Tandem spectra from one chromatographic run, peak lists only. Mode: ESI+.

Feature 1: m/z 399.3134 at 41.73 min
Peak m/z = 123.0392,123.0767,125.0679,141.0828,153.0549,163.0711,179.1221,184.0792,188.9809,199.0757,207.1060,207.1432,225.1589,229.1085,231.0962,252.1678,257.0475,259.1430,261.1443,273.1718,287.1353,301.2024,310.3323,313.2292,331.1624,331.2094,332.1546,338.2011,343.2072,345.2345,359.1997,371.0997,379.3097,395.2551,395.6642,397.2232
relative abundance = 68,59,81,55,92,68,53,58,58,54,69,68,57,61,55,59,66,58,62,54,57,57,70,54,72,61,58,65,65,58,54,55,84,62,61,100

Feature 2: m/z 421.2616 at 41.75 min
Peak m/z = 110.8824,125.0619,133.0704,135.0482,138.0898,142.0669,148.9308,151.0788,153.0548,154.0571,155.0731,165.0932,171.0625,174.9419,182.0907,195.0977,203.1047,207.1000,221.0659,223.0888,233.1772,249.1454,278.2096,279.1876,305.1632,309.1297,317.2039,331.3014,333.1703,402.2795,417.2754,418.2639,418.3082,419.2178,419.2703,419.3195
relative abundance = 12,32,15,19,13,12,13,17,100,19,16,14,12,12,12,22,13,12,12,18,12,13,14,14,16,31,15,14,20,12,13,17,12,12,31,17

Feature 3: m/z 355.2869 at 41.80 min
Peak m/z = 112.9252,125.0000,125.0214,126.1244,135.1109,136.1252,137.0617,139.0733,160.1116,164.1498,165.0504,165.0785,178.9861,184.0738,188.9813,215.1000,225.1116,228.1468,237.1357,238.2025,240.0196,244.1808,256.2580,258.8716,264.2721,265.2797,269.1353,274.1427,287.1564,297.1344,313.0504,324.1804,343.2116,351.2928,352.2289,355.2826
relative abundance = 44,59,37,39,30,27,43,39,27,36,30,30,30,62,72,31,38,37,32,30,36,30,36,30,100,86,33,39,40,30,30,34,29,30,37,79

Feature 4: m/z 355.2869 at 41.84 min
Peak m/z = 73.0906,125.0010,126.1089,128.9742,145.9737,146.9556,148.1173,150.1619,163.0742,166.0637,178.9914,184.0752,203.0376,203.1028,208.2126,211.0397,218.0997,231.2178,237.1329,252.2696,264.2706,265.2575,267.1624,267.2566,272.1220,281.1470,292.2570,315.1616,324.3311,333.2908,336.2267,343.2083,343.2328,351.2149,353.2450,355.2870
relative abundance = 16,52,18,23,18,19,19,19,18,16,23,100,21,21,23,19,17,16,20,16,31,22,17,17,17,16,20,19,16,18,20,21,18,16,16,29

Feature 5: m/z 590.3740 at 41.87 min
Peak m/z = 155.0717,177.0920,205.0870,211.0609,216.1392,217.1247,218.1566,223.0969,224.1046,234.1510,244.1321,261.1295,262.1439,263.1434,265.1408,270.2824,278.1367,280.1575,298.1612,340.2125,391.2140,418.2227,419.2326,421.2566,422.2558,470.3214,474.2831,479.2548,527.4428,530.3459,531.3539,534.3439,587.4437,587.4738,588.3498,590.3681
relative abundance = 14,16,18,24,33,16,13,100,25,55,19,16,58,16,15,23,17,88,14,22,14,48,18,21,31,33,14,26,16,74,37,17,15,20,22,77

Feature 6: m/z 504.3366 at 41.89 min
Peak m/z = 135.0812,162.1318,163.1132,179.0728,190.1243,191.1239,197.0811,208.1326,216.1013,218.1201,234.1132,236.1289,237.1361,249.1077,252.1264,253.1443,254.1392,305.1771,330.1647,332.1839,333.1872,388.2472,390.1894,392.2054,393.2079,442.2981,444.3079,445.3103,446.3152,447.2698,501.3472,501.3822,501.4624,502.3137,502.3560,504.3315
relative abundance = 11,10,13,25,49,10,39,21,13,21,13,95,13,20,11,12,59,12,13,50,14,20,15,42,18,12,80,21,10,10,15,19,10,17,10,100

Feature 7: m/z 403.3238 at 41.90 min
Peak m/z = 135.0483,151.0375,153.0552,154.0597,165.0552,179.1435,187.9873,199.0010,207.1329,219.1428,219.1771,223.0514,235.1709,237.1445,261.8066,265.0630,270.9875,275.1404,277.1764,289.2285,290.2642,293.1795,305.1458,306.2166,306.2618,333.2463,345.2031,347.1691,349.1822,357.1939,399.3107,400.2611,400.3168,401.1958,401.3004,403.3204
relative abundance = 14,9,18,7,8,8,10,9,8,7,8,8,7,7,7,9,10,8,7,9,7,13,8,9,9,7,11,7,9,10,19,10,13,9,30,100

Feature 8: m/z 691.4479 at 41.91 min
Peak m/z = 141.0663,177.0927,184.0738,187.0748,189.0924,190.0992,205.0831,215.1309,223.0963,233.0825,234.0866,244.1304,251.0932,252.0968,253.1074,269.1035,270.1079,290.1374,295.1566,305.1658,307.1534,308.1161,308.1547,325.1660,421.2538,459.2747,516.3263,519.2919,571.4066,579.3152,628.4617,629.4189,631.4163,632.4257,688.4766,689.4824
relative abundance = 5,6,18,16,8,5,28,7,10,55,9,6,100,10,8,34,7,7,6,7,6,6,11,16,10,7,9,10,5,7,8,6,30,15,11,17

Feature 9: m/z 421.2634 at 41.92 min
Peak m/z = 125.0607,135.0451,153.0561,154.0579,171.0666,172.0684,227.1280,249.1112,309.1315,310.1356,361.2346,362.2441,419.2739,421.2578
relative abundance = 20,11,100,9,20,2,3,8,19,3,7,2,3,23

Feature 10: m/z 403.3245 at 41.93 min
Peak m/z = 116.0503,125.0567,128.1036,135.0043,144.9348,153.0567,158.9634,167.9930,171.1415,194.0411,208.9988,211.0909,213.0774,216.1008,221.1163,228.0412,232.1128,233.1196,243.1342,251.1299,278.0909,289.1742,317.2005,331.2081,333.1597,336.2583,343.2218,347.1960,399.3105,400.2246,400.3132,401.1849,401.2680,401.3047,401.7496,403.3193
relative abundance = 6,7,5,6,5,17,5,5,7,5,5,7,5,5,5,6,5,6,5,6,6,6,5,6,5,5,8,5,20,6,16,11,6,17,5,100

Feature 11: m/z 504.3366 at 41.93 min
Peak m/z = 135.0784,151.0746,163.1123,179.0692,190.1239,197.0823,208.1336,218.1171,234.1138,236.1288,237.1308,249.1086,253.1453,254.1377,255.1444,299.1989,305.1740,332.1820,333.1902,335.1509,388.2470,390.1910,392.2060,393.2101,442.2938,444.3090,445.3133,446.3146,447.2673,457.2901,501.3477,501.3647,501.3783,501.4717,502.3128,502.4051
relative abundance = 8,12,10,18,46,62,27,17,20,100,12,21,20,38,12,9,16,48,13,14,16,16,36,20,10,63,27,8,10,8,14,17,17,13,16,8

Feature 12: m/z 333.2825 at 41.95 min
Peak m/z = 150.0931,152.1079,195.0888,224.1296,225.1317
relative abundance = 3,4,10,100,10

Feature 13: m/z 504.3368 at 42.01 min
Peak m/z = 162.1300,163.1109,179.0723,181.1291,190.1225,191.1257,197.0810,208.1332,216.1003,218.1174,234.1126,236.1276,237.1313,247.0927,249.1113,250.1100,252.1236,254.1404,299.1963,303.1601,305.1725,332.1829,333.1878,388.2457,390.1936,392.2038,395.1667,442.2908,444.3093,445.3090,446.3071,448.2663,501.3474,501.3805,502.3213,504.3310
relative abundance = 8,23,20,18,29,11,47,18,15,15,19,100,12,13,14,7,8,37,9,8,12,59,12,22,11,39,10,12,75,23,9,8,8,15,8,87

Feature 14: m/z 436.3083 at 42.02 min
Peak m/z = 149.1373,155.0667,158.9646,185.0624,197.0887,205.1276,207.1087,208.0971,208.1488,209.0855,212.0490,227.1862,268.0429,280.1567,289.0356,291.0606,295.1068,296.1852,304.0629,324.1770,324.2015,339.8888,369.2173,373.3437,375.2084,377.2557,382.2170,387.3226,415.2802,417.2051,432.3533,433.2650,433.3269,433.3564,434.2802,436.3095
relative abundance = 29,28,44,31,35,30,31,27,29,27,65,27,31,30,31,30,31,31,29,71,30,30,29,33,52,27,30,28,27,38,53,100,42,43,40,74

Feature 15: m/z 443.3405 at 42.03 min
Peak m/z = 123.0502,123.0767,128.1396,133.0040,181.0834,193.0895,195.1034,203.1106,207.1030,233.8245,235.1338,242.0101,251.1204,259.1653,274.0170,279.0263,295.1627,305.1005,306.2338,307.1461,309.1776,310.1749,336.6815,344.9258,363.2375,375.3866,382.4503,383.2362,390.2867,390.3259,416.1740,418.1750,422.3491,441.3147,441.3467,443.3341
relative abundance = 5,8,6,7,7,5,6,5,5,5,6,5,5,6,6,6,5,5,5,7,5,6,7,5,5,7,6,6,6,5,6,7,5,5,10,100

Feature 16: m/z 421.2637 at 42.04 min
Peak m/z = 125.0600,126.0629,135.0447,136.0482,153.0556,154.0596,155.0669,171.0655,227.1270,249.1094,305.1718,309.1318,310.1373,361.2355
relative abundance = 19,3,19,2,100,12,2,21,3,9,3,14,2,8

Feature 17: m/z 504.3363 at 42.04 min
Peak m/z = 162.1312,163.1130,164.1163,179.0719,181.1210,190.1234,191.1271,197.0808,208.1353,209.1146,216.0980,218.1154,234.1131,235.1169,236.1295,237.1310,249.1089,254.1387,303.1623,305.1717,332.1832,333.1902,388.2476,390.1896,392.2041,393.2130,442.2911,444.3076,445.3143,446.3153,447.2686,448.2716,501.3504,501.3920,502.3154,504.3298
relative abundance = 11,16,8,15,10,32,9,34,15,9,14,17,13,8,100,15,21,41,13,12,36,9,25,15,50,27,8,88,23,12,10,10,9,13,9,92

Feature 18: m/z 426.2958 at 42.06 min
Peak m/z = 135.0440,153.0542,154.0601,155.0679,158.9653,171.0652,172.0705,179.0728,226.9525,227.1294,228.1294,309.1361,310.1303,362.2394,363.2429,421.2595,422.2606,423.2637,424.2686,426.2899
relative abundance = 3,10,5,7,7,5,6,2,11,5,6,4,4,8,4,3,100,45,9,34

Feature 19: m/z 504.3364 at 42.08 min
Peak m/z = 135.0809,162.1267,163.1103,179.0719,180.1425,190.1244,191.1258,197.0816,206.1195,208.1365,209.1189,216.1012,218.1205,234.1132,236.1298,237.1304,249.1153,252.1242,254.1390,255.1476,303.1545,305.1743,332.1843,333.1914,335.2150,388.2439,390.1837,392.2057,393.2167,444.3083,445.3141,446.3159,501.3641,501.3763,502.3108,504.3305
relative abundance = 6,7,17,12,9,31,6,32,7,15,7,14,24,21,76,19,12,11,15,6,15,8,32,11,7,13,8,29,13,66,19,8,8,12,14,100

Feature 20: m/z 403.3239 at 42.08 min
Peak m/z = 118.0834,121.0248,125.0552,126.0601,135.0436,135.0659,135.0875,151.0297,153.0555,154.0557,158.9714,179.0689,194.0399,207.0716,209.1168,235.1339,255.1613,263.1919,281.1462,287.1255,289.1270,317.2149,331.2051,332.2180,340.3584,343.2505,345.1809,345.2275,346.2530,347.1972,348.2613,361.1393,385.2125,399.3015,400.3136,401.3048
relative abundance = 20,22,29,23,23,26,21,22,32,22,24,35,37,24,22,41,21,21,25,21,24,24,39,31,21,21,21,21,21,55,21,23,21,100,58,62

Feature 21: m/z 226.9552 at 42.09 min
Peak m/z = 59.8889,88.9883,130.0646,135.0390,135.0552,145.0786,148.9772,154.0582,158.9632,162.9899,163.9891,172.9857,175.0631,177.0048,178.9944,180.0068,188.9946,195.1368,204.9995,210.0811,211.0925,211.1282,212.1440,224.1233,225.1189,225.1947
relative abundance = 49,50,37,10,38,38,34,63,62,33,17,47,43,44,39,42,42,18,31,37,46,100,53,62,61,44

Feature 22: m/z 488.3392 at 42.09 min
Peak m/z = 171.0653,180.1162,209.1168,217.1516,226.9438,227.1246,237.1099,263.1673,275.1605,361.2327,362.2372,389.2350,390.2751,395.9679,401.2757,401.3554,418.2917,419.2918,419.3552,421.2560,421.3640,422.2584,423.2720,430.3237,431.3087,431.3387,431.3789,446.2874,474.9042,484.3494,485.2772,485.3622,485.4071,486.3538,486.4026,488.3361
relative abundance = 13,6,6,6,11,16,8,8,9,7,8,6,6,6,7,6,12,7,8,100,6,45,9,6,8,6,6,6,6,7,8,17,16,11,6,64

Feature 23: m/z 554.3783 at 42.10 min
Peak m/z = 153.0799,154.1717,171.0636,173.0170,175.1368,181.0970,184.0766,235.1400,259.1238,261.1153,263.1448,298.3381,304.1602,314.1660,321.2401,343.1741,371.1035,406.9477,419.1747,421.2551,422.2578,473.4580,499.3051,500.3292,550.3586,550.3895,550.6356,551.3540,552.3628,552.4573,554.3705
relative abundance = 11,10,11,14,12,12,13,13,11,12,11,12,13,11,11,11,11,14,13,32,19,11,16,12,14,16,14,21,21,11,100

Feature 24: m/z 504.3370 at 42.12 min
Peak m/z = 163.1128,163.1331,179.0711,181.1195,190.1234,191.1293,193.0899,197.0821,208.1347,216.1013,218.1201,234.1137,236.1295,237.1349,247.0957,249.1129,254.1391,303.1606,305.1702,330.1641,332.1837,333.1913,336.2226,388.2460,392.2051,393.2167,393.2665,442.2884,444.3103,445.3156,446.3157,501.3909,501.4405,502.3222,502.3550,504.3312
relative abundance = 10,6,14,11,29,12,6,55,12,8,7,12,100,22,6,7,20,9,12,10,48,9,8,9,35,7,7,9,55,28,6,21,7,12,10,87

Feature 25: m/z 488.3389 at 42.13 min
Peak m/z = 153.0537,154.9184,158.9687,171.0677,226.9551,227.1287,235.1263,240.0964,249.1145,273.1458,309.1341,353.1882,361.2314,375.3069,377.2219,378.2356,403.3185,403.3560,418.2915,421.2565,422.2592,423.2692,424.2678,429.3721,431.3601,447.3131,455.7837,473.3560,480.8291,481.2740,484.3454,485.2799,485.3559,486.3419,486.3683,488.3344
relative abundance = 9,5,8,12,16,9,6,5,6,6,11,5,7,6,8,6,6,7,11,99,29,19,9,8,7,7,5,7,6,6,6,9,15,8,7,100

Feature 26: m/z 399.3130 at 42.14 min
Peak m/z = 125.0579,129.9876,135.0414,137.0546,145.1146,147.0131,147.1385,150.1080,153.0557,154.0583,155.0669,160.1190,171.0680,171.1444,174.9922,175.1475,205.1307,211.0710,211.1346,214.2548,221.1314,229.1117,257.1689,264.0573,265.0632,284.2455,311.2969,317.2081,329.1971,338.1539,341.1882,363.7403,382.3186,396.4774,397.3212,399.3079
relative abundance = 8,7,9,8,10,9,8,7,20,12,10,9,10,9,9,9,7,8,10,8,9,9,8,8,8,8,8,9,10,8,8,8,8,9,13,100

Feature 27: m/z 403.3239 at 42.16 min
Peak m/z = 123.0440,123.0793,123.0991,125.0526,135.0093,153.1320,154.0561,161.0591,167.9910,169.0751,172.0720,179.1084,207.1008,209.0742,224.0955,227.0940,228.9947,249.1903,255.1770,264.2905,273.1671,291.2354,291.2583,293.1345,303.1892,321.1696,344.1961,347.1425,347.7429,355.2133,389.1887,389.2241,399.3130,400.3089,401.3003,403.3192
relative abundance = 9,11,9,9,16,9,9,11,17,9,9,9,9,9,10,9,9,9,9,11,10,9,10,9,10,9,11,10,10,10,9,10,58,27,20,100

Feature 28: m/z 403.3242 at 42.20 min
Peak m/z = 124.9968,129.9831,132.9857,137.0545,139.1107,151.1035,155.0173,171.0632,183.0798,184.0703,191.0697,210.0871,247.2006,261.1414,264.2544,273.1842,277.1460,303.1635,307.8160,311.3285,315.2421,318.2271,333.1940,339.2846,345.1959,345.2426,347.1908,347.2742,350.9719,399.2060,399.3076,400.3128,401.1804,401.2213,401.3017,403.3184
relative abundance = 14,12,20,11,13,11,15,12,12,22,12,12,13,13,11,12,12,12,13,11,12,13,11,12,11,13,18,21,13,17,41,47,12,15,18,100

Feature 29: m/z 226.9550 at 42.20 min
Peak m/z = 135.1154,137.1081,139.1084,153.1440,158.9812,158.9966,164.9940,172.9178,174.9843,203.7858,203.9193,206.0915,211.1201,212.2310,217.0316,223.1496,224.1315,225.1127,225.1352,225.1918
relative abundance = 51,100,67,73,94,82,78,71,73,63,88,43,71,84,49,73,92,61,47,63

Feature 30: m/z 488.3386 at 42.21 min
Peak m/z = 123.0406,193.0843,205.0822,213.0109,251.1257,259.1656,273.0965,291.2287,337.2221,362.9215,363.2828,387.2807,389.3493,401.3277,403.3104,403.3661,405.1449,418.2950,419.2891,421.2597,422.2677,423.1429,429.2574,443.4263,445.2737,445.3265,467.3389,481.9415,484.3615,485.3619,486.3116,486.3673,488.3331
relative abundance = 6,9,7,6,11,7,6,9,10,6,9,9,6,6,9,8,6,20,11,62,24,13,7,6,8,7,9,6,6,30,6,8,100

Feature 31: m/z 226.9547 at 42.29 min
Peak m/z = 120.0845,124.0852,143.0838,149.1356,158.9649,159.0068,165.0865,165.1146,172.0905,172.9887,177.0373,179.0031,183.1047,187.0046,189.0664,192.1493,198.1350,211.1247,212.0261,212.1535,224.1286,225.1359
relative abundance = 43,51,25,53,100,32,36,55,44,42,35,47,65,34,49,19,52,43,35,70,19,84

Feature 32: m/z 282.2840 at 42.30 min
Peak m/z = 85.8687,121.1058,123.0482,125.0912,126.0596,128.1478,133.1121,135.1183,136.1183,137.1315,138.1381,139.1155,140.1187,142.1545,145.0956,147.0953,149.1327,149.9838,173.9873,174.9897,181.9720,182.0982,197.1385,198.1177,215.0328,220.1480,222.1143,235.1190,238.0582,240.2705,241.2718,243.1440,265.0083,265.2479,267.1880,279.0999
relative abundance = 46,69,63,51,43,48,54,46,52,38,46,45,39,41,44,38,85,42,38,41,44,39,48,52,56,37,49,56,40,100,42,66,42,39,40,48

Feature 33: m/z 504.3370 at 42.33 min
Peak m/z = 158.9608,161.0624,179.0698,179.1046,190.1230,206.1229,208.1386,234.1176,236.1253,239.0912,252.1310,254.1438,304.2681,305.1614,321.1738,330.1671,332.1782,336.2257,337.2248,351.1828,373.2898,375.3235,377.2310,388.2212,392.2015,393.2211,394.2173,443.3517,444.3065,445.3083,447.2713,500.4395,501.3858,502.3183,502.3996,504.3320
relative abundance = 31,31,47,28,50,30,24,47,46,31,33,24,28,27,25,32,36,32,31,25,29,22,23,27,46,25,23,23,62,28,47,22,61,40,57,100

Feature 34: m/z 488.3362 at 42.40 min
Peak m/z = 156.1357,166.0836,176.9942,183.0689,188.0990,212.1062,226.9516,275.2065,291.1508,306.1944,309.1707,350.1302,352.1422,354.2760,372.2764,375.2934,376.2565,403.3535,417.3683,418.2925,419.2955,421.2667,423.2758,431.2714,431.3403,432.2464,484.3484,485.3408,485.3940,486.2965,486.3485,486.3603,486.3744,488.3325
relative abundance = 20,13,13,17,13,14,17,15,18,16,13,14,13,15,16,23,15,17,20,48,34,30,21,17,13,14,13,50,33,19,18,34,21,100

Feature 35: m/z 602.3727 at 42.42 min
Peak m/z = 134.9997,157.1137,180.0761,193.0895,208.9902,226.9514,237.0993,271.1806,292.1577,322.0816,349.2713,360.3122,362.9249,429.1556,430.9179,431.2838,434.2906,435.1763,447.3773,449.2524,451.2946,501.4059,534.2333,535.3341,542.3586,543.3718,547.3235,585.7579,598.3954,599.3862,599.4518,599.5366,600.3312,600.4167,600.4944,602.3673
relative abundance = 2,3,3,3,2,7,3,2,4,2,3,2,5,3,5,2,3,3,4,2,3,2,2,2,2,4,2,3,3,4,9,10,2,6,3,100

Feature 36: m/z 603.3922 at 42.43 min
Peak m/z = 158.9668,173.1380,201.1248,223.1429,226.9528,228.1383,229.1419,230.1519,246.1496,247.1347,247.1703,256.1331,274.1442,275.1479,279.2068,292.1573,293.1585,294.1651,307.2003,310.1665,322.1611,325.2136,366.2233,389.2038,430.2204,431.2646,483.3323,486.2829,490.2445,491.2695,542.3466,543.3662,545.4091,599.4431,601.5232,603.3904
relative abundance = 34,14,24,25,16,33,22,24,67,26,14,36,80,16,16,100,31,15,15,23,19,22,20,18,55,19,15,18,24,17,64,52,16,14,16,56

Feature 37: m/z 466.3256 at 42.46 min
Peak m/z = 96.0446,152.0364,156.1381,158.9612,165.0861,172.1166,177.0929,191.1002,209.0022,226.9530,236.1461,254.0664,261.1576,279.1299,286.0330,290.2512,299.1681,305.2463,308.1513,353.1923,355.0744,385.4005,389.2316,403.3089,407.3176,444.3517,462.2327,462.3192,462.3500,463.2227,463.2536,463.3048,463.3771,464.2978,464.3781,466.3207
relative abundance = 15,14,27,32,16,32,20,15,16,21,17,16,14,14,23,16,15,16,17,20,14,19,14,20,15,15,15,22,22,20,27,100,21,22,31,90

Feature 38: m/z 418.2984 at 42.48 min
Peak m/z = 108.1362,120.0843,123.0792,123.1079,127.0775,135.0809,141.0832,146.9795,149.1110,153.0538,158.9614,171.0677,172.1241,183.1205,183.1393,193.0918,197.1116,207.1036,216.9148,232.0915,247.1538,251.1293,263.1376,275.1577,293.1322,304.1526,306.1703,317.1589,319.1486,321.2514,329.2842,361.2472,372.2428,403.3185,415.2171,418.2922
relative abundance = 19,24,18,21,19,18,29,18,18,49,20,47,18,20,19,19,18,18,20,24,18,19,18,20,36,67,66,22,19,18,19,48,18,19,33,100

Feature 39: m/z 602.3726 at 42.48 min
Peak m/z = 150.1265,200.1367,219.1396,224.1401,225.0787,226.9559,228.1401,246.1511,256.1348,257.1415,274.1473,275.1485,276.1607,291.1566,292.1569,293.1588,310.1667,333.1418,348.2189,353.2097,361.2140,366.2303,370.2021,409.2757,430.2186,431.2205,482.3236,483.3378,486.2768,490.2398,491.2528,542.3483,543.3604,599.5103,600.4299,602.3685
relative abundance = 8,8,12,8,12,16,22,76,18,8,69,18,9,9,100,21,14,8,10,11,12,11,17,7,28,11,15,9,10,20,8,37,22,10,11,84

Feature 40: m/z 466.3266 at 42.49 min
Peak m/z = 116.8596,123.0447,128.1457,153.0926,156.1364,172.1131,177.0887,179.0693,191.0727,195.9325,210.0902,226.9495,233.1081,249.1814,251.2062,268.0596,281.1401,282.1546,307.1992,313.3320,333.2579,335.2212,337.2140,353.2650,374.3700,383.2256,403.2609,403.3119,404.2975,435.1337,462.3488,463.1921,463.2299,463.3064,463.3895,464.3116
relative abundance = 24,25,28,27,66,25,36,39,28,28,24,37,25,24,24,25,24,24,24,26,26,50,26,40,24,24,25,31,28,25,57,26,38,100,70,82

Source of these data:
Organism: Homo sapiens
Mass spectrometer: maXis
Preparation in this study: Sputum collected in liquid nitrogen dewar; extracted with ethyl acetate and methanol; 1 hour HPLC run on maXis QTOF.
Method: maXis, HPLC 1 hour
Material: sputum
Clinical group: cystic fibrosis
Study: HPLC CF Sputa Ex v St May 2014 maxis
